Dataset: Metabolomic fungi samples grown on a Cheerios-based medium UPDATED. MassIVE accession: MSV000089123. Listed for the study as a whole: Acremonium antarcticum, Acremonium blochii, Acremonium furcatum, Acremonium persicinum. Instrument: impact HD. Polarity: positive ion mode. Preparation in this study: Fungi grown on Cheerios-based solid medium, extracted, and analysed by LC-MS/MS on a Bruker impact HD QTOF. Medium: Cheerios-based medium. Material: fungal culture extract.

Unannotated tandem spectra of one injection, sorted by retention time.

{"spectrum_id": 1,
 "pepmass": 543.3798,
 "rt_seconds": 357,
 "mz": [139.112, 150.091, 210.185, 211.188, 264.196, 280.192, 316.190, 334.202, 395.271, 412.322, 413.281, 430.332, 431.290, 440.316, 482.363, 500.374, 501.375, 543.379],
 "int": [107, 45, 1000, 153, 129, 62, 55, 132, 50, 49, 78, 54, 56, 47, 47, 115, 43, 125]}

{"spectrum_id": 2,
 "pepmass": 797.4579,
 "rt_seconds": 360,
 "mz": [123.041, 181.083, 255.118, 262.182, 329.153, 342.133, 344.148, 463.214, 464.238, 465.229, 481.224, 482.254, 483.257, 484.255, 490.314, 491.318, 500.264, 501.267],
 "int": [63, 57, 49, 71, 136, 57, 184, 50, 63, 49, 59, 1000, 389, 65, 186, 72, 527, 185]}

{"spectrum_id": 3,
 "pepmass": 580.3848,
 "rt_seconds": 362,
 "mz": [124.075, 139.111, 150.054, 152.070, 168.065, 180.101, 192.101, 235.169, 244.170, 253.180, 262.180, 263.183, 264.195, 265.198, 280.191, 281.177, 282.204, 544.367],
 "int": [60, 162, 110, 78, 302, 76, 67, 42, 86, 86, 1000, 252, 399, 75, 368, 141, 52, 47]}

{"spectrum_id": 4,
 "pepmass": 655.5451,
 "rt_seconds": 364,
 "mz": [123.041, 137.058, 179.107, 181.083, 209.077, 223.096, 267.121, 295.154, 307.155, 311.146, 323.181, 329.159, 341.156, 375.305, 385.188, 393.314, 652.370, 653.383],
 "int": [645, 560, 419, 939, 600, 477, 585, 347, 401, 419, 340, 426, 595, 464, 336, 370, 1000, 564]}

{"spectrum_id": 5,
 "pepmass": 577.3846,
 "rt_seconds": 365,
 "mz": [139.111, 150.054, 168.064, 180.101, 244.168, 253.180, 261.197, 262.180, 263.182, 264.196, 279.205, 280.191, 281.175, 296.186, 498.358, 541.364, 542.367, 575.414],
 "int": [266, 158, 389, 114, 86, 212, 106, 1000, 212, 89, 79, 315, 108, 92, 175, 477, 207, 117]}

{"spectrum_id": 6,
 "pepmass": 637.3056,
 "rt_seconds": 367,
 "mz": [97.064, 123.040, 147.117, 181.083, 209.079, 239.048, 295.150, 323.151, 337.024, 393.084, 394.091, 469.118, 525.182, 581.244, 582.248, 583.251, 635.358, 637.304],
 "int": [58, 62, 69, 56, 76, 88, 56, 76, 384, 403, 55, 56, 525, 1000, 248, 80, 71, 221]}

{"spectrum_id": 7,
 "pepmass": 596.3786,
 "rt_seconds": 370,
 "mz": [123.040, 126.090, 137.057, 139.111, 152.069, 236.204, 237.114, 262.181, 264.196, 265.200, 280.192, 282.206, 283.209, 295.150, 297.168, 345.210, 361.202, 541.320],
 "int": [222, 314, 103, 554, 224, 90, 167, 259, 1000, 175, 122, 835, 119, 125, 271, 201, 106, 104]}

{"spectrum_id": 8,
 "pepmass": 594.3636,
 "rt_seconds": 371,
 "mz": [123.041, 139.112, 152.071, 168.065, 207.103, 226.144, 262.179, 263.175, 264.197, 280.192, 282.203, 295.152, 323.145, 327.196, 344.222, 345.205, 436.272, 541.313],
 "int": [267, 581, 226, 254, 232, 306, 1000, 234, 385, 520, 301, 259, 206, 220, 485, 605, 245, 199]}

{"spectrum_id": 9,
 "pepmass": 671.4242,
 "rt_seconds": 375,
 "mz": [123.041, 138.064, 151.071, 181.082, 209.078, 237.108, 266.148, 329.155, 341.156, 353.156, 360.215, 361.218, 407.240, 408.243, 615.359, 616.365, 669.405, 671.424],
 "int": [27, 13, 16, 20, 23, 15, 13, 17, 15, 13, 417, 93, 430, 109, 26, 13, 25, 1000]}

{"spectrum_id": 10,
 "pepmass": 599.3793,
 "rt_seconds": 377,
 "mz": [169.048, 204.137, 230.117, 232.133, 247.096, 248.129, 257.081, 258.111, 275.093, 276.122, 277.127, 294.134, 304.118, 322.128, 323.132, 331.154, 378.191, 548.319],
 "int": [233, 136, 507, 818, 137, 142, 167, 133, 128, 736, 147, 350, 420, 1000, 170, 459, 308, 215]}

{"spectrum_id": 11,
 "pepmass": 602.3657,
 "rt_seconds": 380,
 "mz": [123.041, 181.082, 209.081, 237.092, 251.107, 279.101, 279.155, 307.096, 329.159, 353.175, 354.177, 381.168, 428.243, 490.239, 546.305, 547.306, 548.320, 602.367],
 "int": [20, 15, 18, 27, 42, 35, 19, 20, 18, 67, 15, 16, 15, 16, 121, 41, 33, 1000]}

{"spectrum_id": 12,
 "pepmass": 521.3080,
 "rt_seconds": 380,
 "mz": [97.065, 123.040, 123.078, 123.116, 137.056, 137.095, 221.080, 223.096, 237.109, 264.162, 279.117, 309.280, 323.145, 465.246, 518.379, 519.367, 519.401, 521.310],
 "int": [113, 194, 155, 118, 98, 132, 104, 109, 94, 86, 94, 202, 115, 230, 103, 136, 212, 1000]}

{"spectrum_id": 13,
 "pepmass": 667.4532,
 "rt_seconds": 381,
 "mz": [123.040, 123.080, 137.058, 197.077, 209.079, 237.109, 251.123, 255.120, 313.160, 337.163, 341.157, 347.198, 375.191, 376.194, 407.241, 449.265, 450.265, 523.335],
 "int": [348, 126, 248, 201, 184, 219, 125, 178, 135, 135, 150, 282, 520, 145, 193, 1000, 241, 197]}

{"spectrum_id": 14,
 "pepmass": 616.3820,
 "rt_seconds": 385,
 "mz": [123.041, 181.085, 197.078, 209.076, 244.134, 246.149, 255.122, 282.170, 295.095, 304.185, 329.157, 336.146, 337.276, 356.207, 369.171, 560.314, 562.334, 616.382],
 "int": [116, 66, 54, 67, 72, 80, 102, 128, 79, 56, 107, 74, 344, 75, 127, 56, 249, 1000]}

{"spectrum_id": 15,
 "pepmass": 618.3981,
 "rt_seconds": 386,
 "mz": [105.031, 123.041, 137.057, 236.166, 264.158, 282.171, 283.173, 295.096, 329.158, 337.274, 338.196, 338.277, 356.205, 369.169, 477.987, 540.006, 558.013, 616.382],
 "int": [85, 113, 85, 108, 95, 399, 92, 137, 114, 1000, 102, 196, 425, 130, 129, 348, 101, 575]}

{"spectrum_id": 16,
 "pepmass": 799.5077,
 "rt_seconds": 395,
 "mz": [91.039, 151.072, 209.079, 219.122, 223.093, 266.149, 279.156, 280.161, 360.214, 407.240, 408.247, 488.298, 489.301, 663.407, 664.413, 665.413, 743.445, 799.507],
 "int": [14, 28, 13, 21, 12, 21, 118, 19, 24, 270, 65, 220, 46, 150, 64, 15, 13, 1000]}

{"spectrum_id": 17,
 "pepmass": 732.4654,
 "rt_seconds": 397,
 "mz": [602.331, 676.401, 677.406, 730.450, 732.466],
 "int": [6, 47, 18, 76, 1000]}

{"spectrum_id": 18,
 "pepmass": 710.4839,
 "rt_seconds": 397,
 "mz": [284.128, 286.143, 302.139, 304.153, 312.122, 314.138, 330.133, 331.136, 332.148, 348.144, 358.128, 358.202, 376.139, 377.143, 386.196, 394.150, 404.207, 450.212],
 "int": [766, 437, 747, 206, 304, 229, 982, 169, 214, 678, 279, 175, 1000, 189, 457, 304, 290, 182]}

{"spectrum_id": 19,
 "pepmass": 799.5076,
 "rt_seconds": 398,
 "mz": [123.041, 181.082, 209.080, 373.215, 401.208, 407.239, 429.202, 430.204, 448.214, 488.298, 503.275, 504.276, 577.347, 578.351, 579.356, 652.427, 663.400, 799.509],
 "int": [84, 74, 74, 63, 105, 196, 234, 116, 63, 159, 153, 171, 273, 494, 139, 216, 70, 1000]}

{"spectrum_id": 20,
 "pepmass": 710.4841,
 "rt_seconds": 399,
 "mz": [256.133, 284.128, 286.144, 302.138, 304.154, 312.123, 314.138, 330.133, 331.136, 348.144, 358.128, 358.201, 374.123, 376.140, 377.143, 386.196, 394.151, 404.206],
 "int": [222, 902, 473, 755, 212, 311, 219, 1000, 221, 636, 268, 334, 450, 885, 196, 681, 230, 270]}

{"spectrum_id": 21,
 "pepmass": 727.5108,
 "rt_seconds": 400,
 "mz": [123.041, 279.157, 284.130, 302.138, 330.133, 348.145, 358.202, 374.124, 376.141, 386.195, 387.201, 460.272, 496.289, 674.386, 675.390, 676.402, 724.463, 725.468],
 "int": [228, 338, 279, 206, 248, 227, 353, 280, 259, 393, 151, 241, 149, 1000, 307, 260, 420, 239]}

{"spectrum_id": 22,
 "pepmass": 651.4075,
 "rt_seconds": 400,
 "mz": [137.056, 179.105, 181.084, 209.077, 223.095, 237.111, 255.121, 279.158, 295.152, 323.146, 351.178, 521.274, 593.331, 594.335, 595.345, 596.347, 649.392, 651.408],
 "int": [10, 9, 16, 11, 13, 12, 10, 23, 9, 9, 10, 11, 41, 21, 65, 25, 434, 1000]}

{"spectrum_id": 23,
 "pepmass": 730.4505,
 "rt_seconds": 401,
 "mz": [123.041, 137.057, 181.086, 195.098, 197.078, 223.094, 255.121, 279.156, 329.158, 358.200, 385.185, 387.199, 460.271, 674.387, 675.391, 676.402, 677.403, 730.450],
 "int": [29, 23, 27, 20, 25, 22, 40, 47, 20, 25, 22, 26, 19, 98, 24, 82, 20, 1000]}

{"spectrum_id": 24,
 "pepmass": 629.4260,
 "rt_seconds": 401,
 "mz": [123.040, 137.057, 175.075, 181.083, 195.098, 197.079, 203.070, 209.078, 221.080, 237.107, 249.076, 267.118, 277.143, 293.064, 305.139, 329.156, 341.155, 379.215],
 "int": [445, 260, 233, 377, 346, 262, 666, 302, 456, 239, 230, 212, 1000, 287, 278, 421, 237, 266]}

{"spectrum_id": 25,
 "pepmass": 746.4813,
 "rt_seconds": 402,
 "mz": [477.319, 688.403, 689.405, 690.417, 744.466, 746.480],
 "int": [20, 46, 21, 44, 869, 1000]}

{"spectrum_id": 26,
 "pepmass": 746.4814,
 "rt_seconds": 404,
 "mz": [453.193, 688.405, 689.409, 690.419, 691.423, 744.466, 746.481],
 "int": [15, 34, 12, 58, 18, 533, 1000]}

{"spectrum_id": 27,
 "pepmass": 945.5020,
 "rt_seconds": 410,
 "mz": [502.176, 517.201, 518.202, 520.187, 521.188, 535.212, 536.213, 545.196, 587.276, 605.288, 606.291, 612.286, 630.297, 631.296, 646.312, 648.308, 649.310, 650.315],
 "int": [167, 274, 97, 337, 103, 405, 109, 64, 131, 189, 58, 56, 166, 62, 62, 1000, 336, 89]}

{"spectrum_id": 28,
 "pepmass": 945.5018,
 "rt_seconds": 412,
 "mz": [502.176, 503.179, 517.200, 518.202, 520.187, 521.190, 535.210, 536.214, 587.276, 605.288, 606.293, 612.286, 630.296, 631.301, 646.312, 648.308, 649.311, 650.314],
 "int": [174, 47, 257, 81, 347, 100, 399, 108, 130, 164, 54, 62, 166, 55, 62, 1000, 389, 90]}

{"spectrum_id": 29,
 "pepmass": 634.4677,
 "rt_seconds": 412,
 "mz": [123.042, 123.079, 124.075, 137.058, 152.070, 153.072, 177.054, 181.085, 195.099, 197.077, 255.120, 280.191, 313.165, 329.157, 337.273, 338.278, 631.449, 634.459],
 "int": [55, 56, 226, 93, 1000, 103, 60, 92, 61, 62, 73, 95, 78, 97, 265, 58, 64, 63]}

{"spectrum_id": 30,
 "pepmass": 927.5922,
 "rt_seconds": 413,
 "mz": [151.072, 219.124, 266.149, 279.157, 291.143, 347.206, 360.214, 407.240, 408.243, 501.225, 616.382, 617.385, 618.384, 663.411, 664.404, 706.444, 925.618, 927.592],
 "int": [31, 46, 33, 34, 10, 23, 15, 178, 39, 11, 168, 59, 17, 36, 10, 15, 14, 1000]}

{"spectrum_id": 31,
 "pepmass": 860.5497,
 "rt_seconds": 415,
 "mz": [804.485, 805.490, 858.534, 860.550],
 "int": [27, 12, 70, 1000]}

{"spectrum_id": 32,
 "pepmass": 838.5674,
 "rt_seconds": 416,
 "mz": [338.139, 356.149, 374.159, 384.144, 385.148, 402.154, 403.157, 412.212, 420.165, 430.149, 440.207, 448.161, 458.218, 459.220, 504.223, 514.278, 515.283, 532.291],
 "int": [202, 314, 195, 534, 109, 1000, 261, 119, 355, 237, 156, 465, 416, 158, 240, 303, 110, 113]}

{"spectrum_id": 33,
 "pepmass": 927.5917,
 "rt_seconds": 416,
 "mz": [123.038, 195.098, 209.077, 237.109, 266.149, 279.156, 360.213, 407.240, 501.227, 513.266, 616.381, 628.481, 663.409, 664.407, 705.430, 706.439, 780.511, 927.590],
 "int": [40, 55, 35, 42, 101, 223, 57, 150, 84, 38, 41, 35, 199, 61, 66, 75, 38, 1000]}

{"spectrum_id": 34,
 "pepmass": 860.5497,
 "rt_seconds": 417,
 "mz": [802.469, 804.485, 805.489, 858.534, 860.549],
 "int": [7, 31, 11, 196, 1000]}

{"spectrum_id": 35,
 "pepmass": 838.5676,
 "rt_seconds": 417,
 "mz": [338.138, 356.148, 374.158, 384.144, 385.148, 402.154, 403.156, 412.211, 420.165, 430.149, 440.206, 448.161, 458.217, 459.219, 476.229, 486.285, 504.224, 514.279],
 "int": [279, 350, 252, 559, 131, 1000, 205, 156, 295, 195, 177, 456, 447, 162, 122, 130, 253, 391]}

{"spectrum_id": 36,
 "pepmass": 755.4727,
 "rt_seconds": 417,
 "mz": [181.083, 257.078, 275.090, 301.070, 303.086, 319.081, 321.095, 329.142, 331.151, 347.076, 365.085, 367.100, 375.143, 377.160, 431.208, 433.224, 753.456, 755.469],
 "int": [58, 67, 64, 144, 84, 223, 122, 57, 58, 76, 76, 73, 123, 167, 83, 87, 149, 1000]}

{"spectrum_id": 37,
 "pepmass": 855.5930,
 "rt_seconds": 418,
 "mz": [123.041, 338.138, 356.146, 384.143, 402.153, 403.154, 430.148, 440.201, 448.159, 458.219, 459.219, 486.286, 514.281, 588.353, 634.356, 802.471, 803.472, 804.485],
 "int": [277, 385, 407, 417, 901, 265, 270, 274, 612, 723, 237, 254, 571, 296, 288, 1000, 497, 681]}

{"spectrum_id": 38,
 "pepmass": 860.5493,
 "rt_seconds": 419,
 "mz": [123.041, 137.056, 415.177, 416.180, 471.234, 472.240, 527.305, 802.468, 803.477, 804.484, 805.497, 858.534, 860.549],
 "int": [9, 9, 30, 10, 27, 12, 25, 15, 10, 23, 10, 410, 1000]}

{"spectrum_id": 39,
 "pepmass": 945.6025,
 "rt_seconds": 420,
 "mz": [123.039, 137.057, 195.098, 198.083, 211.091, 223.093, 237.110, 253.104, 295.143, 325.167, 515.250, 616.388, 889.545, 941.600, 942.610, 942.697, 943.608, 945.602],
 "int": [21, 16, 10, 11, 11, 15, 13, 15, 11, 11, 12, 11, 13, 47, 48, 12, 22, 1000]}

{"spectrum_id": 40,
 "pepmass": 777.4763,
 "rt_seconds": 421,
 "mz": [123.041, 257.079, 279.157, 331.152, 405.227, 407.239, 433.221, 507.296, 647.338, 665.347, 703.401, 721.414, 722.416, 723.429, 724.434, 774.504, 775.516, 777.476],
 "int": [9, 8, 12, 8, 8, 7, 10, 6, 9, 8, 6, 51, 22, 28, 9, 10, 10, 1000]}

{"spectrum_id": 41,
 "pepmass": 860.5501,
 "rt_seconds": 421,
 "mz": [123.041, 137.055, 181.083, 195.099, 197.077, 209.079, 223.092, 237.110, 253.102, 267.121, 279.155, 385.183, 443.223, 459.221, 535.323, 804.489, 858.533, 860.550],
 "int": [19, 17, 18, 15, 14, 17, 13, 16, 13, 13, 20, 16, 13, 14, 13, 35, 129, 1000]}

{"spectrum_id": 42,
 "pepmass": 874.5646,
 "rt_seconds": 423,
 "mz": [816.490, 818.505, 872.549, 874.564],
 "int": [22, 28, 784, 1000]}

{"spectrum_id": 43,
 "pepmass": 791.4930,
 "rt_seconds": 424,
 "mz": [661.358, 735.429, 736.431, 791.493],
 "int": [6, 43, 17, 1000]}

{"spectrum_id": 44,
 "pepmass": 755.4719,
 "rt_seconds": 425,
 "mz": [137.057, 195.097, 197.078, 209.079, 255.115, 257.081, 267.125, 331.152, 369.189, 405.226, 625.336, 699.411, 700.409, 753.455, 755.472],
 "int": [6, 5, 5, 9, 6, 8, 5, 5, 5, 8, 6, 41, 18, 12, 1000]}

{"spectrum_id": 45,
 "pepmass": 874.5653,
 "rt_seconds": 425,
 "mz": [123.041, 137.055, 181.084, 223.094, 791.486, 816.484, 818.510, 872.551, 874.567],
 "int": [33, 28, 27, 21, 45, 26, 24, 1000, 923]}

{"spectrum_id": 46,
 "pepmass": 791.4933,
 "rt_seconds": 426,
 "mz": [661.358, 735.429, 736.434, 737.440, 791.493],
 "int": [6, 50, 18, 5, 1000]}

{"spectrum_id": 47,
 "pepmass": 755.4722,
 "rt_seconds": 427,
 "mz": [123.041, 137.057, 181.082, 193.083, 195.099, 197.078, 209.078, 223.096, 237.110, 329.158, 353.159, 369.188, 385.182, 397.185, 699.412, 752.606, 753.457, 755.473],
 "int": [60, 36, 36, 30, 24, 42, 34, 28, 23, 25, 23, 23, 23, 27, 41, 23, 44, 1000]}

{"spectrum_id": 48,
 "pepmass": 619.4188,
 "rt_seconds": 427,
 "mz": [123.041, 137.057, 181.082, 197.078, 209.079, 255.117, 313.165, 323.149, 329.157, 393.966, 475.990, 477.987, 540.007, 558.019, 563.355, 617.406, 617.479, 619.419],
 "int": [39, 21, 24, 26, 23, 17, 32, 21, 37, 17, 21, 46, 66, 21, 36, 118, 21, 1000]}

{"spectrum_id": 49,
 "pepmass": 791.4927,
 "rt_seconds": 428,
 "mz": [661.356, 735.429, 736.431, 791.493],
 "int": [9, 43, 18, 1000]}

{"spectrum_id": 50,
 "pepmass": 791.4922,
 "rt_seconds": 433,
 "mz": [122.098, 123.040, 137.057, 181.081, 195.099, 197.079, 211.092, 223.097, 237.110, 253.139, 255.119, 387.199, 415.194, 443.220, 735.433, 736.428, 788.631, 791.492],
 "int": [38, 89, 50, 54, 74, 70, 52, 43, 46, 37, 37, 52, 48, 39, 49, 48, 66, 1000]}

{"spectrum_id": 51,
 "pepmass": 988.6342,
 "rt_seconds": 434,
 "mz": [932.572, 933.574, 986.616, 988.633],
 "int": [13, 7, 79, 1000]}

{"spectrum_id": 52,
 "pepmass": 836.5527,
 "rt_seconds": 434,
 "mz": [484.268, 530.274, 558.343, 586.337, 587.339, 614.332, 632.342, 632.415, 633.345, 660.415, 688.407, 689.408, 690.411, 734.483, 735.486, 762.480, 763.484, 836.553],
 "int": [28, 35, 60, 50, 26, 29, 49, 53, 26, 52, 343, 132, 32, 120, 63, 38, 29, 1000]}

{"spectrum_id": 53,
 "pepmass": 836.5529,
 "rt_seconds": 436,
 "mz": [438.195, 484.270, 486.285, 512.263, 558.345, 586.338, 587.335, 614.336, 632.345, 632.418, 660.413, 688.406, 689.409, 734.483, 735.480, 762.480, 763.483, 836.552],
 "int": [26, 58, 27, 48, 44, 101, 26, 26, 44, 33, 56, 248, 120, 91, 37, 80, 25, 1000]}

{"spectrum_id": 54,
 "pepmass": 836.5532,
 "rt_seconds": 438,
 "mz": [123.041, 137.056, 209.079, 438.189, 468.275, 484.268, 486.288, 512.264, 558.342, 586.336, 614.334, 660.409, 688.409, 689.413, 734.485, 735.487, 762.481, 836.553],
 "int": [54, 42, 41, 35, 45, 68, 66, 60, 54, 109, 37, 41, 155, 75, 77, 44, 57, 1000]}

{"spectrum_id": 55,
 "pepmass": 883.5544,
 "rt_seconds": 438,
 "mz": [123.041, 137.057, 181.081, 195.096, 197.076, 237.112, 269.135, 351.177, 369.183, 385.165, 425.213, 431.176, 487.233, 533.306, 827.487, 881.538, 881.631, 883.557],
 "int": [33, 29, 17, 17, 29, 20, 17, 17, 18, 31, 17, 17, 26, 18, 19, 98, 68, 1000]}

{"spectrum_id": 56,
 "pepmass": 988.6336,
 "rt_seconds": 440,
 "mz": [123.041, 137.056, 181.082, 193.082, 197.082, 209.079, 237.109, 255.123, 329.152, 407.245, 499.255, 513.253, 539.284, 932.571, 933.591, 986.619, 988.635],
 "int": [8, 6, 6, 5, 11, 8, 12, 8, 6, 5, 7, 6, 6, 14, 10, 107, 1000]}

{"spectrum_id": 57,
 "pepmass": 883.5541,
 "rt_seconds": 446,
 "mz": [459.230, 533.314, 827.491, 828.496, 829.499, 881.537, 883.554],
 "int": [5, 6, 22, 13, 5, 18, 1000]}

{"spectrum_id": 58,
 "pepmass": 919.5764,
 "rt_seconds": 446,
 "mz": [863.513, 864.519, 919.575],
 "int": [18, 9, 1000]}

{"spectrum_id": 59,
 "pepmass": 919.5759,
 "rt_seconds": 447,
 "mz": [863.510, 864.513, 919.575],
 "int": [20, 10, 1000]}

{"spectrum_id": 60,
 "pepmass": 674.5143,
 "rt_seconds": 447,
 "mz": [123.040, 152.069, 181.084, 234.184, 236.199, 255.119, 262.177, 280.191, 281.195, 282.201, 329.157, 579.422, 597.430, 598.433, 615.440, 616.440, 672.503, 674.512],
 "int": [36, 105, 28, 27, 60, 37, 35, 1000, 188, 36, 32, 30, 205, 93, 134, 54, 40, 137]}

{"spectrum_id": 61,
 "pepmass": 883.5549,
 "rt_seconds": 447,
 "mz": [123.042, 137.056, 193.083, 195.097, 197.081, 237.112, 255.119, 283.115, 309.167, 325.160, 399.196, 481.245, 501.270, 827.490, 828.498, 881.427, 881.545, 883.553],
 "int": [12, 10, 6, 8, 7, 7, 7, 9, 8, 8, 7, 6, 6, 26, 14, 7, 28, 1000]}

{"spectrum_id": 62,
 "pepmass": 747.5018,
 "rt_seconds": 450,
 "mz": [123.041, 137.057, 181.083, 193.082, 195.099, 197.079, 255.118, 323.147, 329.160, 369.192, 385.184, 387.197, 484.359, 688.511, 691.438, 692.442, 745.487, 747.502],
 "int": [18, 7, 8, 7, 7, 13, 9, 8, 16, 8, 9, 12, 7, 7, 28, 9, 125, 1000]}

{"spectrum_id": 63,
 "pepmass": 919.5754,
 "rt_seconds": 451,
 "mz": [266.149, 407.237, 863.514, 864.515, 919.576],
 "int": [7, 6, 21, 11, 1000]}

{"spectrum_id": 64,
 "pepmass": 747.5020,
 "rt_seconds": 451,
 "mz": [123.040, 137.058, 181.083, 195.100, 237.108, 255.122, 329.158, 385.182, 387.202, 403.192, 443.226, 617.363, 688.513, 691.436, 692.450, 693.453, 745.487, 747.502],
 "int": [11, 9, 11, 7, 10, 18, 11, 10, 17, 10, 7, 8, 11, 29, 16, 8, 139, 1000]}

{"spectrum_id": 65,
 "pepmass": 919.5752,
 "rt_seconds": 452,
 "mz": [123.041, 137.057, 255.118, 459.219, 789.430, 863.514, 864.520, 865.516, 916.606, 917.495, 917.617, 919.575],
 "int": [11, 8, 6, 7, 7, 26, 11, 8, 13, 6, 12, 1000]}

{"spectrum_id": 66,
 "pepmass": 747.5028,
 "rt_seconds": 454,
 "mz": [122.095, 123.042, 137.057, 195.100, 209.075, 237.109, 329.159, 385.184, 393.193, 689.423, 691.440, 692.442, 693.453, 694.459, 744.542, 745.485, 745.596, 747.501],
 "int": [8, 9, 11, 12, 7, 8, 9, 7, 9, 8, 35, 13, 28, 8, 9, 90, 10, 1000]}

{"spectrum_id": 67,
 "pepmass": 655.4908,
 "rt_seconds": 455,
 "mz": [122.096, 123.042, 137.056, 181.081, 183.059, 193.083, 197.077, 209.077, 223.091, 237.110, 255.122, 295.150, 309.168, 341.159, 367.170, 375.250, 376.254, 655.492],
 "int": [59, 72, 24, 29, 25, 27, 29, 40, 29, 40, 36, 34, 22, 30, 25, 316, 67, 1000]}

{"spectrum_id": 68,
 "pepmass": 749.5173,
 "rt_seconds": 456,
 "mz": [122.095, 123.041, 137.058, 195.099, 197.078, 251.089, 255.120, 329.153, 367.174, 385.182, 387.199, 691.441, 693.456, 694.460, 746.593, 747.406, 747.503, 749.518],
 "int": [8, 19, 8, 9, 7, 13, 10, 10, 8, 11, 9, 10, 33, 11, 10, 8, 240, 1000]}

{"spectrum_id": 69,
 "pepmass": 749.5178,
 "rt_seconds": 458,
 "mz": [122.095, 137.056, 181.083, 195.098, 197.077, 209.076, 251.093, 255.118, 269.105, 329.158, 369.187, 385.177, 387.199, 688.511, 693.458, 694.457, 747.501, 749.518],
 "int": [8, 13, 11, 12, 9, 11, 24, 10, 8, 8, 11, 13, 14, 9, 32, 11, 193, 1000]}

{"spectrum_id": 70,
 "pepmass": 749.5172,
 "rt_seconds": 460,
 "mz": [123.040, 137.057, 197.076, 209.077, 223.095, 233.078, 237.111, 251.090, 255.120, 269.101, 385.179, 387.200, 403.194, 687.479, 693.459, 694.466, 747.501, 749.518],
 "int": [20, 26, 21, 19, 17, 19, 21, 27, 32, 41, 19, 29, 18, 24, 34, 20, 239, 1000]}

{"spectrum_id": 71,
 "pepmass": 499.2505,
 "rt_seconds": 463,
 "mz": [122.096, 123.041, 137.057, 179.068, 179.104, 181.083, 193.085, 195.099, 197.077, 209.077, 221.115, 223.094, 237.110, 251.160, 255.120, 295.150, 309.167, 369.191],
 "int": [515, 1000, 365, 342, 299, 579, 353, 537, 288, 272, 262, 387, 441, 262, 472, 453, 347, 297]}

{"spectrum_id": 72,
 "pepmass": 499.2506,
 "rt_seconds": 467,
 "mz": [121.061, 122.096, 123.040, 137.057, 179.067, 179.103, 181.083, 195.099, 197.078, 209.077, 223.094, 235.132, 237.109, 253.105, 255.121, 267.120, 309.164, 497.235],
 "int": [238, 320, 1000, 455, 324, 311, 804, 431, 292, 313, 386, 339, 537, 199, 389, 247, 208, 204]}

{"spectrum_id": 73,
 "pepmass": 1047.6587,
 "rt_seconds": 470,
 "mz": [181.075, 183.067, 255.117, 269.139, 293.107, 319.115, 424.212, 477.237, 489.229, 515.247, 530.258, 611.301, 991.591, 991.632, 992.595, 1044.717, 1045.694, 1047.660],
 "int": [8, 9, 15, 10, 8, 8, 9, 8, 8, 10, 8, 9, 10, 11, 11, 9, 8, 1000]}

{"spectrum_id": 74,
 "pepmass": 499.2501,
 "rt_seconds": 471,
 "mz": [121.062, 122.096, 123.040, 137.057, 165.052, 177.088, 181.083, 193.083, 195.100, 197.078, 209.076, 223.091, 237.114, 251.092, 251.126, 255.118, 309.167, 369.189],
 "int": [358, 486, 1000, 468, 368, 345, 892, 507, 661, 384, 546, 525, 615, 291, 352, 697, 303, 322]}
